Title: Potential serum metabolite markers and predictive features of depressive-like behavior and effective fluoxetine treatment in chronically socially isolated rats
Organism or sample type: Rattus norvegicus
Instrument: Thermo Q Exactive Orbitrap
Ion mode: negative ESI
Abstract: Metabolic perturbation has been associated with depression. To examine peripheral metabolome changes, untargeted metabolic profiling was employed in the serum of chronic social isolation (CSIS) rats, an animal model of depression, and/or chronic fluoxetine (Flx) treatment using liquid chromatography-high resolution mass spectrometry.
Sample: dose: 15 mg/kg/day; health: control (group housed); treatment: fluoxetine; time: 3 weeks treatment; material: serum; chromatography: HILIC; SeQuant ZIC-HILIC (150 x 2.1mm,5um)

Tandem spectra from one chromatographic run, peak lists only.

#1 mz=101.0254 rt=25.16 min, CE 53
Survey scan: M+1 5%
52.2992 95
52.8618 83
55.1278 83
59.0133 100
73.0363 88
87.3416 95
96.9774 100

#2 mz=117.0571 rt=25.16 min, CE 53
70.9787 34
71.0504 52
73.0297 68
86.8644 33
99.9269 100

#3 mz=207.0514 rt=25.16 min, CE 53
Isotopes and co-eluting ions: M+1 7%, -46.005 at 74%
65.4616 81
66.6266 84
69.3441 96
69.4609 95
74.6951 80
75.7616 100
84.5829 93
95.1732 96
97.2927 91
111.3658 100

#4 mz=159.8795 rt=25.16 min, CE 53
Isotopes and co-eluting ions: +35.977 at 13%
125.0809 100

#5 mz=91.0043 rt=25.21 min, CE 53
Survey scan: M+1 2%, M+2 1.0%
56.1581 100

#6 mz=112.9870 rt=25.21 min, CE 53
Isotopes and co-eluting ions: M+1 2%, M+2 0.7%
53.0038 10
66.3214 9
68.9959 100
79.6607 13

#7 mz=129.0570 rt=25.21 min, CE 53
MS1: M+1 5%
63.0522 35
76.7587 36
84.9437 100
95.7600 39
98.7468 37
109.3659 39
120.3357 47
123.1876 39
129.0575 46

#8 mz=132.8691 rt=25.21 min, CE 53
88.6401 13
97.9556 15
129.2062 14
132.8691 100

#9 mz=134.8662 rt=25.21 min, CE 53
90.0263 12
97.9796 13
127.9437 17
134.8668 100

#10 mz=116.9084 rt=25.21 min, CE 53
74.0962 23
99.9268 100

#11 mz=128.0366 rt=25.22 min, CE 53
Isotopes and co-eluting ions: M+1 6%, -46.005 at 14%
62.7247 41
67.8902 44
115.4336 48
128.0367 100

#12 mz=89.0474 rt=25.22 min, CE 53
71.0141 100
87.0095 73

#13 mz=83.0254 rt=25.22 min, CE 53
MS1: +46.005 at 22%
50.2569 29
51.2374 30
53.0623 28
58.1910 35
58.4409 29
65.5108 37
67.8698 40
83.0257 100

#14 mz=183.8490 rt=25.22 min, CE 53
51.8391 22
52.6785 25
57.9754 100
66.6403 28
91.9767 28
137.4369 38

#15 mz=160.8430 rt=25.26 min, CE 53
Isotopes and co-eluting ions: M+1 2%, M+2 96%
52.0704 5
60.0302 5
68.9067 5
75.0264 6
125.8716 7
160.8434 100

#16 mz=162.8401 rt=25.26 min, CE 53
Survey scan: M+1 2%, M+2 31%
60.1364 8
63.9292 6
65.3141 6
68.6498 7
74.5851 6
75.3117 5
85.1298 6
87.6752 7
99.7910 8
162.8403 100

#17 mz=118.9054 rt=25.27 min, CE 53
54.0046 59
58.4385 100
67.6118 68
73.2922 80
80.5474 67
91.9734 79

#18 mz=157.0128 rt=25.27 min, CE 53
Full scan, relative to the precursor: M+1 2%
56.1578 14
59.4700 11
69.8634 13
89.0250 100
91.9757 14
102.7620 14
105.5926 17
110.3288 14
148.0930 15

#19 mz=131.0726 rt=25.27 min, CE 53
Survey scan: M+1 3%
56.5378 58
57.6130 57
61.5693 58
69.9259 63
77.4999 61
85.0664 99
131.0727 100

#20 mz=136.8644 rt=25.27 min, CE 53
65.0396 22
93.0356 100
124.0923 22
136.8640 57

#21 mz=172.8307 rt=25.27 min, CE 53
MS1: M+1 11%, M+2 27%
70.0103 55
72.8557 66
75.9461 62
84.6705 60
85.3785 67
86.6944 70
106.5668 63
154.9486 100
166.2735 70

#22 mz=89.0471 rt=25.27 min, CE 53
71.0139 100
87.0094 72

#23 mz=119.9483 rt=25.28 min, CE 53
51.3894 13
51.7183 13
56.3353 16
61.9440 13
61.9882 100
80.1596 18
113.5323 18

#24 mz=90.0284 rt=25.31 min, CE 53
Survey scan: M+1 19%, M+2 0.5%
54.2884 4
62.0091 4
70.8632 4
78.3444 5
90.0285 100

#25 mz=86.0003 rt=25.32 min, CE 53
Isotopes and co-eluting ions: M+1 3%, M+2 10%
51.3705 28
51.9303 23
79.4786 28
86.0002 100

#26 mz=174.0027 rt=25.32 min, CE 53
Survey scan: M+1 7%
60.5020 9
61.9883 100
128.3929 8
135.5421 9
152.5012 9

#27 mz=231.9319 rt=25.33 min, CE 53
66.8378 76
81.0229 92
85.8413 77
129.4339 92
154.6239 81
166.6519 100
168.5466 78

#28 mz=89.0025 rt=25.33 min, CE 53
71.0139 100
72.9931 16
87.0094 56

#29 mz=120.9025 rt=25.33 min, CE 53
53.9456 67
78.4456 75
91.0008 100
92.4333 89
100.5602 92
109.2556 93

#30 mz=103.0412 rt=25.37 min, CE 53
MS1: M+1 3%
57.0343 53
59.0137 100
73.0297 61
90.0441 28
94.1303 31
94.9192 27
103.0412 92
